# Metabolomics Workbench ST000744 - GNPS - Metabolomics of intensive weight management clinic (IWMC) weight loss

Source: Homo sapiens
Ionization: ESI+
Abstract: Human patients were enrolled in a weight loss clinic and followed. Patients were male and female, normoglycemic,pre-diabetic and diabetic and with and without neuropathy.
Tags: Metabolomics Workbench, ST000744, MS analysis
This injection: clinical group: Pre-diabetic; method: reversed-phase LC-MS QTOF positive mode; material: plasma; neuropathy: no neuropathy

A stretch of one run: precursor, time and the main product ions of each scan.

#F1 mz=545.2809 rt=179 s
mz: [183.0419, 229.0026, 379.1058, 435.1707, 545.2813]
intensity: [11.46, 27.49, 10.23, 100.00, 47.09]

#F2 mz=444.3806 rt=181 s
mz: [59.0626, 213.1744, 223.1429, 297.2485, 363.3578, 377.3547, 381.3698, 395.3068, 408.3896, 409.3625, 409.3740, 427.3670, 427.3871, 444.3783]
intensity: [24.66, 2.04, 2.09, 1.81, 5.99, 3.39, 11.60, 2.08, 3.18, 2.83, 6.92, 3.25, 4.33, 100.00]

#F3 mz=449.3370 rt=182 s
mz: [59.0616, 243.0166, 431.3651, 431.4167, 449.3401]
intensity: [41.36, 3.82, 7.92, 2.26, 100.00]

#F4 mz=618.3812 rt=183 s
mz: [88.0742, 88.1119, 229.0042, 307.2660, 337.2390, 338.2417, 339.2382, 397.2027, 435.1672, 531.2711, 531.2974, 583.4793, 601.4854, 618.3743]
intensity: [1.10, 19.44, 1.01, 1.17, 3.48, 4.71, 1.23, 1.33, 4.53, 3.46, 1.73, 1.21, 2.05, 100.00]

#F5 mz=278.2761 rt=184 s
mz: [121.0285, 149.0229, 158.0119, 205.0855]
intensity: [4.16, 100.00, 6.08, 15.82]

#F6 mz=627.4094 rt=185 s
mz: [59.0622, 167.0708, 168.0725, 219.1745, 301.1387, 349.2552, 433.3743, 434.3740, 567.2448, 567.3854, 568.3843, 592.4952, 610.4031, 610.4620]
intensity: [7.45, 5.92, 4.75, 100.00, 12.71, 6.04, 11.77, 45.58, 4.11, 5.77, 4.62, 7.34, 59.48, 9.31]

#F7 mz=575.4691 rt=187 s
mz: [59.0628, 149.0213, 150.0250, 205.0854, 206.0880, 279.1602, 279.2281, 280.1628, 403.3534, 461.3732, 475.3826, 539.4324, 557.4575, 575.4648]
intensity: [1.15, 11.10, 4.17, 6.49, 3.80, 14.79, 1.08, 14.01, 1.48, 1.09, 1.20, 1.51, 15.00, 100.00]

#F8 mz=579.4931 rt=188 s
mz: [301.1420, 561.4878, 579.4997]
intensity: [100.00, 17.52, 47.75]

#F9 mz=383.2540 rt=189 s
mz: [301.1441, 323.2266, 383.2551]
intensity: [8.48, 94.48, 100.00]

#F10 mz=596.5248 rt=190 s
mz: [403.3619, 525.4630, 543.4773, 561.4883, 579.4924]
intensity: [22.41, 8.46, 14.59, 100.00, 35.57]

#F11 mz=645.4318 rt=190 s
mz: [301.1416, 337.2349, 367.2816, 585.4102, 645.4351]
intensity: [100.00, 4.25, 15.82, 5.15, 42.02]

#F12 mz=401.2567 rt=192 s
mz: [59.0630, 323.2228, 341.0842, 341.1002, 341.2354, 383.2377, 383.2510, 383.3301, 401.2596]
intensity: [13.83, 100.00, 10.63, 7.97, 10.64, 11.27, 23.95, 7.04, 30.89]

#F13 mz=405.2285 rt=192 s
mz: [323.2262, 345.2111, 364.2507]
intensity: [100.00, 9.11, 14.77]

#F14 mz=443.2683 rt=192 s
mz: [309.2101, 323.2255, 341.2360, 383.2491]
intensity: [44.34, 100.00, 4.25, 27.73]

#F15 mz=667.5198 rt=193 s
mz: [309.2075, 323.2241, 383.2444, 607.5045, 649.5038, 667.5197]
intensity: [16.46, 12.32, 3.59, 10.88, 0.73, 100.00]

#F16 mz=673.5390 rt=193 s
mz: [329.2422, 367.2785, 613.4984, 673.5349]
intensity: [100.00, 16.32, 7.02, 84.86]

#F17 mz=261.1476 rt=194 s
mz: [98.9749, 99.9808, 140.0004, 141.0047, 141.0157, 141.0343, 158.9960, 159.0358, 159.9994, 160.0383, 200.0615, 201.0739, 220.0509, 226.1498]
intensity: [100.00, 91.12, 42.48, 22.57, 15.05, 30.10, 47.93, 7.99, 16.04, 32.07, 17.93, 29.95, 12.54, 12.71]

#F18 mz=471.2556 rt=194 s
mz: [301.1431, 328.2930, 329.2363, 408.3866, 411.3025, 413.2655, 418.3732, 436.3044, 436.3944, 453.3956, 454.2300, 454.2967, 454.3789, 471.2569]
intensity: [4.07, 9.67, 3.68, 2.63, 2.64, 13.65, 8.53, 2.18, 18.58, 4.44, 2.22, 3.33, 4.44, 100.00]

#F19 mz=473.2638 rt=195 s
mz: [59.0603, 88.1145, 301.1414, 324.2312, 329.2457, 413.2661, 414.2785, 415.2493, 420.3811, 455.3587, 456.2763, 456.3441, 456.4090, 473.2641]
intensity: [11.44, 1.58, 3.10, 1.14, 1.91, 16.26, 3.85, 1.72, 3.02, 1.80, 1.35, 3.37, 1.35, 100.00]

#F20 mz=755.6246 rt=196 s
mz: [59.0606, 219.1808, 329.2508, 335.2245, 365.1417, 411.2464, 443.2533, 695.4824, 695.5173, 695.5604, 711.5084, 755.6213]
intensity: [6.31, 40.51, 34.76, 10.02, 5.23, 86.00, 8.64, 75.76, 100.00, 21.65, 21.90, 52.67]

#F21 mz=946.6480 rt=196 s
mz: [602.3604, 886.6327, 946.6346]
intensity: [100.00, 5.73, 38.92]

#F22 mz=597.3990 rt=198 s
mz: [219.1743, 319.2259, 562.4936, 579.5003, 580.3811, 580.5037, 597.4072]
intensity: [67.19, 2.99, 10.72, 2.88, 4.62, 6.01, 100.00]

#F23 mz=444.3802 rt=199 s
mz: [59.0621, 185.1178, 310.2169, 315.2559, 323.2284, 324.2290, 342.2463, 363.3582, 377.3325, 381.3717, 409.3635, 409.3801, 427.3727, 444.3810]
intensity: [27.17, 4.13, 2.67, 3.29, 6.59, 18.27, 3.56, 5.36, 2.88, 11.65, 6.74, 4.05, 7.35, 100.00]

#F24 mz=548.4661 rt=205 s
mz: [119.0866, 133.0645, 251.2026, 263.1245, 279.2312, 317.1077, 397.2002, 411.1855, 513.4179, 531.2757, 531.4410, 548.4633]
intensity: [24.45, 9.07, 22.78, 5.96, 15.93, 5.15, 10.03, 5.58, 5.61, 100.00, 65.28, 68.80]

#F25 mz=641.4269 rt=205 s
mz: [203.1396, 219.1736, 361.2312, 363.2396, 458.4016, 582.4019, 583.4429, 624.3842]
intensity: [4.50, 100.00, 9.16, 10.53, 4.22, 4.76, 8.57, 9.86]

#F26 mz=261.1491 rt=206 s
mz: [98.9757, 99.9735, 99.9817, 140.0067, 158.9988, 159.0318, 160.0402, 201.0647, 201.1248, 220.0569, 261.1526]
intensity: [100.00, 5.74, 6.97, 10.19, 32.06, 10.86, 25.42, 12.22, 4.07, 17.04, 4.64]

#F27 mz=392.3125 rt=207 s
mz: [149.0231, 150.0267, 167.0340, 168.0376, 280.1627]
intensity: [100.00, 50.73, 13.28, 6.23, 8.59]

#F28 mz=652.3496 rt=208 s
mz: [88.1123, 261.1019, 576.5026, 592.2365, 617.5413, 635.3828, 652.3546]
intensity: [14.49, 1.42, 1.40, 2.13, 0.73, 2.21, 100.00]

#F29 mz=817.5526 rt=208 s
mz: [88.1102, 88.1169, 184.0728, 414.2760, 415.2731, 427.2282, 427.3741, 453.2672, 699.3948, 799.5555, 799.8493]
intensity: [100.00, 24.11, 94.05, 41.79, 47.07, 95.48, 15.92, 65.58, 61.10, 87.07, 43.58]

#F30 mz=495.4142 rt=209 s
mz: [301.1394, 413.2666, 477.2332]
intensity: [6.38, 100.00, 5.79]

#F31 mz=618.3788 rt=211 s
mz: [88.1124, 133.0848, 337.2385, 338.2473, 397.2224, 441.3107, 455.3456, 583.4599, 600.4417, 600.4838, 601.3928, 601.4066, 601.4778, 618.3813]
intensity: [14.31, 1.03, 1.19, 1.64, 1.45, 1.06, 2.24, 1.07, 0.99, 1.04, 0.99, 1.78, 1.34, 100.00]

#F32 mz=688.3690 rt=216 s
mz: [105.0704, 149.0234, 279.1645, 285.1706, 391.2866, 392.2890, 393.2923, 411.2033, 431.2299, 511.2522, 549.2700, 551.2859, 671.3467, 688.3729]
intensity: [4.53, 4.68, 3.61, 7.14, 7.71, 8.89, 8.75, 3.66, 25.85, 6.97, 13.09, 42.19, 61.87, 100.00]

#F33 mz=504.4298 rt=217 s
mz: [165.0898, 428.3652, 446.3744, 469.3496, 504.4274]
intensity: [4.28, 100.00, 47.17, 5.07, 48.02]

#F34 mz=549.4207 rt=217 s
mz: [89.0591, 133.0845, 177.1108, 221.1388, 251.2031, 317.1078, 377.1237, 489.2534, 532.2687, 532.2932, 532.4390, 540.9027, 541.4034, 549.4169]
intensity: [4.61, 4.61, 4.23, 3.02, 3.42, 7.53, 3.08, 15.34, 5.33, 2.83, 8.46, 20.80, 4.55, 100.00]

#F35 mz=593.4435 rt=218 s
mz: [89.0608, 133.0839, 279.2286, 280.2320, 297.2468, 417.3718, 540.4558, 557.4840, 558.4405, 558.4693, 575.4602, 575.5076, 576.4653, 584.9276]
intensity: [22.30, 22.79, 38.65, 37.31, 19.21, 21.73, 20.41, 19.54, 26.34, 43.08, 38.88, 18.63, 68.08, 100.00]

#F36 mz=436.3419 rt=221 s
mz: [149.0226, 167.0376, 217.0495, 279.1539, 376.1481, 377.1219, 377.1404, 391.2879, 395.0992, 418.3628, 418.3848, 419.2364, 419.3757, 436.3460]
intensity: [14.55, 3.44, 5.08, 4.63, 4.76, 13.40, 5.69, 16.13, 3.53, 3.63, 3.85, 6.63, 46.90, 100.00]

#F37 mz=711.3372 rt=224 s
mz: [59.0627, 266.9776, 413.2619, 414.2756, 433.3369, 433.3780, 591.3404, 626.4071, 649.0334, 651.3358, 651.3691, 675.0034, 694.3888, 711.3421]
intensity: [5.34, 7.96, 5.40, 4.86, 5.53, 2.76, 3.23, 5.98, 2.03, 3.39, 9.83, 2.76, 6.30, 100.00]

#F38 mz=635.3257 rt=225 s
mz: [59.0645, 163.1153, 219.1703, 223.0510, 279.1141, 335.1852, 355.2098, 411.0791, 467.1370, 523.2054, 575.3229, 579.2690, 618.4306, 635.3260]
intensity: [1.94, 2.26, 2.64, 0.96, 2.28, 1.09, 1.12, 1.00, 6.05, 12.05, 0.89, 15.25, 2.10, 100.00]

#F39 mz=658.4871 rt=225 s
mz: [133.0898, 177.0924, 229.1236, 318.1892, 319.1908, 459.2820, 567.3384, 598.4261, 617.4333, 623.4469, 641.4055, 641.4233, 641.4819, 658.4866]
intensity: [1.11, 12.57, 2.03, 1.34, 1.73, 2.76, 3.07, 18.32, 1.20, 3.35, 7.14, 1.36, 0.82, 100.00]

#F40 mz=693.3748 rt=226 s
mz: [59.0621, 301.1454, 302.1473, 303.1458, 413.2678, 414.2724, 415.2722, 633.4034, 633.4551]
intensity: [10.21, 30.31, 30.35, 15.83, 54.99, 100.00, 98.16, 6.12, 4.16]

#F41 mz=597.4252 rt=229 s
mz: [219.1756, 281.2460, 317.1807, 319.2209, 516.4836, 524.2090, 526.4706, 544.4803, 562.4910, 579.5023, 580.2724, 580.5011]
intensity: [13.86, 7.03, 5.18, 6.19, 5.44, 5.48, 7.06, 31.03, 100.00, 5.15, 32.34, 69.31]

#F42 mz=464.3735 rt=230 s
mz: [74.0977, 149.0189, 165.0924, 429.3789, 447.3893, 464.3735]
intensity: [59.03, 2.39, 3.10, 2.50, 2.86, 100.00]

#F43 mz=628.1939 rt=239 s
mz: [223.0629, 266.9981, 281.0538, 297.0778, 341.0220, 355.0717, 371.1025, 429.0957, 445.1188, 517.2471, 593.1644, 611.2930, 611.4421, 628.1969]
intensity: [24.88, 18.53, 18.12, 9.01, 15.05, 91.31, 100.00, 15.23, 28.42, 11.68, 11.00, 38.55, 14.45, 88.82]

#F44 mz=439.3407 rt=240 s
mz: [59.0625, 263.0582, 315.3083, 333.3159, 335.3402, 351.3287, 379.1221, 379.1581, 379.3343, 395.3459, 398.2978, 421.3166, 421.3641, 439.3415]
intensity: [3.92, 5.28, 8.87, 19.52, 5.96, 32.76, 5.07, 6.98, 8.46, 14.36, 12.35, 6.68, 3.79, 100.00]

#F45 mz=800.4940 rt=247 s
mz: [59.0623, 149.0224, 150.0273, 167.0322, 184.0716, 279.1612, 391.2838, 392.2898, 393.2932, 413.2649, 740.3657, 782.5729, 782.6016, 800.4993]
intensity: [2.31, 3.49, 1.35, 1.42, 1.72, 1.49, 10.12, 15.09, 8.83, 0.93, 1.20, 1.73, 0.98, 100.00]

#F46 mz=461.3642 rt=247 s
mz: [59.0636, 71.0624, 83.0832, 153.0526, 183.0947, 195.0641, 373.3110, 401.3485, 419.3502, 419.3678, 443.3560, 443.3798, 461.3616]
intensity: [1.23, 14.40, 1.08, 1.54, 0.72, 0.75, 3.09, 0.71, 3.88, 0.73, 2.25, 1.12, 100.00]

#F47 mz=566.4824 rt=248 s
mz: [88.1127, 369.3536]
intensity: [10.09, 100.00]

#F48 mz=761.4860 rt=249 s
mz: [219.1745, 744.4547, 761.4847]
intensity: [55.71, 6.05, 100.00]

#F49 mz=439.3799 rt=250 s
mz: [59.0610, 81.0720, 88.1109, 97.0984, 102.1310, 147.1147, 281.2526, 357.2748, 379.0298, 398.2949, 398.3128, 421.3439, 421.3599, 439.3738]
intensity: [14.02, 9.86, 13.70, 14.38, 14.75, 17.71, 59.02, 13.80, 28.41, 29.13, 43.71, 22.48, 44.96, 100.00]

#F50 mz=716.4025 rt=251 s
mz: [119.0846, 285.1765, 395.2113, 417.2286, 431.2072, 431.2306, 497.2146, 539.2819, 563.2825, 565.3013, 699.3836, 716.4075]
intensity: [8.47, 3.85, 2.81, 2.52, 2.65, 14.11, 3.66, 3.71, 7.36, 26.90, 62.74, 100.00]

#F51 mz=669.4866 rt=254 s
mz: [59.0626, 486.4324, 609.4044, 610.4218, 667.3672, 669.4961]
intensity: [1.46, 11.40, 1.11, 18.33, 1.08, 100.00]

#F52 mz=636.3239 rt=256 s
mz: [589.2844, 619.2957, 636.3232]
intensity: [10.09, 100.00, 13.93]

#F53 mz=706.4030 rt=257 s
mz: [88.1115, 184.0742, 301.1382, 413.2691, 427.2834, 428.2851, 621.4351, 647.5002, 647.5293, 648.5101, 671.5753, 689.4786, 704.2835, 706.4041]
intensity: [13.22, 5.09, 1.55, 3.94, 2.96, 2.70, 3.81, 2.27, 1.62, 18.23, 1.65, 2.01, 1.35, 100.00]

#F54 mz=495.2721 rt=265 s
mz: [301.1401, 327.0743, 413.2670, 439.2060, 477.2302, 495.2665]
intensity: [4.15, 4.24, 100.00, 7.82, 4.93, 32.54]

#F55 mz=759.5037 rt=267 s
mz: [177.1254, 184.0735, 185.0792, 219.1755, 219.1972, 266.9803, 369.2961, 413.2646, 699.3771, 699.4144, 724.5106, 742.4207, 742.4941, 742.5264]
intensity: [11.59, 61.45, 16.89, 100.00, 5.97, 15.40, 15.49, 5.90, 5.12, 5.12, 5.20, 6.59, 21.08, 6.59]

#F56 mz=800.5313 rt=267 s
mz: [149.0253, 150.0246, 167.0326, 184.0734, 280.1624, 391.2879, 392.2901, 393.2869, 393.3160, 695.5035, 720.5520, 782.5734]
intensity: [8.20, 5.24, 4.88, 26.19, 5.06, 28.73, 37.07, 12.07, 4.83, 5.31, 7.66, 100.00]

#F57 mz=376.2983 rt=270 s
mz: [162.9430, 222.0103, 256.9654, 262.2529, 267.2663, 274.9738, 315.9918, 341.2627, 341.2903, 341.3092, 356.2379, 359.2153, 359.3158, 376.2970]
intensity: [3.08, 2.27, 9.47, 5.14, 3.11, 3.79, 6.09, 4.46, 5.75, 24.05, 12.59, 2.17, 21.18, 100.00]

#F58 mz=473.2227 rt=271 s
mz: [147.0202, 147.1167, 165.0306, 210.9912, 229.0025, 305.0344, 361.0977, 417.1596, 473.2224]
intensity: [13.81, 4.08, 5.73, 4.06, 5.69, 6.40, 15.04, 100.00, 46.34]

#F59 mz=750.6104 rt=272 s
mz: [184.0742, 413.2668]
intensity: [5.66, 100.00]

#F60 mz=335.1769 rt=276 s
mz: [149.0229, 159.0804, 193.0409, 205.0480, 213.1638, 215.1418, 223.0567, 228.1577, 243.1759, 271.2072, 277.1303, 279.1166, 283.1496, 335.1785]
intensity: [6.90, 3.80, 7.92, 3.40, 4.63, 5.98, 5.20, 2.87, 9.59, 21.91, 5.01, 13.65, 4.80, 100.00]

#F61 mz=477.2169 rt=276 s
mz: [215.1432, 223.0520, 271.2058, 279.1152, 305.0349, 335.1785, 361.0972, 417.1601, 477.2183]
intensity: [9.74, 14.71, 17.79, 26.88, 14.72, 52.15, 37.26, 100.00, 7.56]

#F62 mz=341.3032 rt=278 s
mz: [57.0751, 85.0666, 95.0869, 102.0928, 165.0724, 165.1539, 239.2356, 257.2599, 284.3143, 285.2954, 285.3075, 301.1420, 301.1613, 341.3067]
intensity: [11.99, 23.83, 12.11, 9.06, 10.64, 5.32, 43.14, 4.43, 9.31, 37.80, 10.16, 32.32, 4.79, 100.00]

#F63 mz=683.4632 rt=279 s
mz: [510.1852, 511.1902, 566.2469, 567.2531, 621.3046, 622.3118, 623.3167]
intensity: [13.66, 19.74, 8.78, 20.01, 4.31, 18.70, 100.00]

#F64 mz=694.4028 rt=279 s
mz: [74.0983, 579.5336, 621.3086, 694.4003]
intensity: [10.15, 24.80, 2.96, 100.00]

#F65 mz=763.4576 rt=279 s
mz: [142.1341, 143.1175, 143.1542, 621.2961, 643.2911, 703.3032, 721.3151, 722.2457, 722.2847, 763.4487]
intensity: [4.22, 20.32, 100.00, 4.22, 19.71, 58.01, 8.45, 5.29, 4.30, 83.89]

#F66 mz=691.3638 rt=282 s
mz: [69.0477, 71.0622, 184.0750, 263.1415, 301.1517, 413.2664, 640.7785, 640.8155, 689.1407, 689.1777, 691.3621]
intensity: [0.61, 12.72, 3.78, 1.41, 0.70, 2.04, 0.76, 0.68, 0.53, 0.53, 100.00]

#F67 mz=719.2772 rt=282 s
mz: [99.0914, 184.0722, 325.0839, 367.0948, 463.3330, 603.2093, 659.2591, 661.5334, 701.5489, 719.2800]
intensity: [1.22, 10.22, 0.98, 1.50, 0.61, 0.57, 2.80, 0.66, 0.58, 100.00]

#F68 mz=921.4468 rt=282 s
mz: [301.1414, 643.2943, 921.4485]
intensity: [15.39, 100.00, 61.77]

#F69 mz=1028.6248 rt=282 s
mz: [509.1874, 565.2482, 621.3108, 638.3364, 1028.6112]
intensity: [4.40, 6.34, 100.00, 45.75, 21.30]

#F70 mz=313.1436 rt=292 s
mz: [65.0398, 91.0547, 121.0269, 149.0228, 205.0865, 271.9343, 296.1428, 313.1467]
intensity: [4.22, 95.31, 5.03, 100.00, 44.31, 6.46, 4.50, 88.48]

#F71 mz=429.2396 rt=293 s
mz: [137.0931, 165.0905, 205.1151, 411.3868, 429.2422]
intensity: [3.07, 41.63, 4.14, 4.79, 100.00]

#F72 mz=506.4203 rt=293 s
mz: [74.1012, 88.0760, 88.1137, 116.1427, 377.1818, 433.1568, 446.3826, 506.4209]
intensity: [4.52, 3.83, 82.76, 4.09, 6.80, 3.64, 4.93, 100.00]

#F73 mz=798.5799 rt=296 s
mz: [149.0231, 184.0719, 261.1485, 279.1575, 391.2865, 408.3095, 780.5556]
intensity: [18.47, 15.44, 4.47, 8.05, 100.00, 4.12, 44.86]

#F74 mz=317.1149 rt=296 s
mz: [128.9543, 219.1306, 221.1441, 256.9675, 256.9793, 257.1607, 282.2504, 317.1181]
intensity: [1.91, 3.32, 0.83, 14.76, 3.46, 3.59, 1.88, 100.00]

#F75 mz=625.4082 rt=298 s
mz: [59.0619, 105.0684, 119.0505, 565.2567, 566.4167, 589.4669]
intensity: [19.87, 100.00, 7.53, 32.80, 24.62, 16.75]

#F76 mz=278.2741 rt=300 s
mz: [149.0229, 158.0120, 205.0854]
intensity: [100.00, 5.03, 16.13]

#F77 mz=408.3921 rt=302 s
mz: [113.1327, 149.0223, 167.0331, 261.1438, 279.1580, 391.2835, 408.3980]
intensity: [4.31, 100.00, 14.47, 4.52, 13.21, 85.35, 6.20]

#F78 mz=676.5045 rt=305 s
mz: [124.9993, 184.0723, 185.0753, 658.5368, 674.3894]
intensity: [4.88, 100.00, 41.22, 9.76, 5.17]

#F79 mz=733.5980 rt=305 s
mz: [184.0727, 675.5450, 733.5983]
intensity: [24.17, 100.00, 20.80]

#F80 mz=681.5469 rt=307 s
mz: [468.4801, 474.4664, 498.4878, 621.3156, 622.4795, 639.3254, 664.4620, 681.5547]
intensity: [1.95, 1.20, 11.72, 8.84, 22.22, 1.65, 2.46, 100.00]

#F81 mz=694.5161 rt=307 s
mz: [474.4628, 492.4783, 579.5328, 664.9830, 694.5225]
intensity: [4.34, 6.26, 61.87, 5.26, 100.00]

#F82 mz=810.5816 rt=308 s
mz: [184.0737, 697.5343, 750.4869, 752.5258, 810.5884]
intensity: [15.05, 4.21, 6.15, 100.00, 84.47]

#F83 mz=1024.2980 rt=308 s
mz: [184.0789, 519.5039, 638.4675, 675.5305, 675.5553, 676.5366, 677.5654, 697.5206, 697.5508, 698.5290, 698.5518, 962.4729, 990.4569, 1006.6761]
intensity: [26.09, 18.78, 20.82, 52.54, 79.30, 64.33, 21.46, 100.00, 16.07, 25.41, 23.59, 34.08, 12.97, 17.43]

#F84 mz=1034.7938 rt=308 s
mz: [514.4661, 638.4493, 697.5327, 698.5170, 698.5444, 1034.8011]
intensity: [5.80, 11.98, 100.00, 8.62, 5.10, 55.13]

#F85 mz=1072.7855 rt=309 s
mz: [104.1073, 514.4673, 582.2676, 583.2559, 638.4495, 639.4495, 697.5081, 697.5440, 698.5383, 699.5403, 713.4529, 713.5132, 1012.6118, 1072.7948]
intensity: [2.34, 3.91, 2.49, 2.77, 13.05, 6.96, 26.51, 25.46, 12.44, 3.64, 2.76, 2.76, 6.57, 100.00]

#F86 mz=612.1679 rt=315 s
mz: [207.0305, 223.0652, 267.0002, 281.0495, 297.0824, 299.0629, 355.0722, 373.0845, 595.1146, 595.1440, 612.1664]
intensity: [15.14, 32.69, 9.96, 100.00, 69.43, 18.74, 91.99, 15.89, 4.32, 22.50, 97.71]

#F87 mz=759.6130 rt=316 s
mz: [184.0732, 701.5623, 759.6144]
intensity: [22.13, 100.00, 22.39]

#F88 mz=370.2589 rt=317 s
mz: [147.1182, 162.9469, 166.0665, 180.9514, 222.0161, 240.0303, 252.1498, 260.2537, 262.2586, 307.3278, 353.3472, 361.2561, 361.7540, 370.2578]
intensity: [2.92, 22.63, 3.98, 4.62, 8.07, 5.58, 3.00, 1.66, 16.44, 1.81, 3.55, 28.05, 1.96, 100.00]

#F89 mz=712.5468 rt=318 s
mz: [184.0722, 529.4993, 540.4798, 541.4948, 653.4756, 664.4719, 701.5621, 702.5388, 702.5700]
intensity: [31.67, 4.52, 18.68, 6.86, 5.74, 29.19, 100.00, 5.29, 6.35]

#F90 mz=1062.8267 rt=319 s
mz: [184.0758, 540.4919, 541.4858, 664.4589, 664.4896, 699.5181, 699.5853, 700.5384, 701.5626, 702.5763, 723.5554, 724.5604, 1042.1947, 1062.8236]
intensity: [12.31, 18.12, 4.64, 13.49, 19.91, 9.88, 5.27, 10.55, 85.40, 16.78, 64.50, 37.35, 4.82, 100.00]

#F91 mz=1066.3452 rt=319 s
mz: [648.5042, 664.4815, 675.4382, 707.5634, 707.5918, 708.5767, 723.5267, 723.5548, 724.5453, 725.5638, 1049.6583, 1049.6801, 1049.7426, 1066.3473]
intensity: [12.43, 18.08, 12.68, 8.11, 8.11, 22.73, 26.37, 53.17, 41.97, 9.03, 9.88, 8.89, 7.90, 100.00]
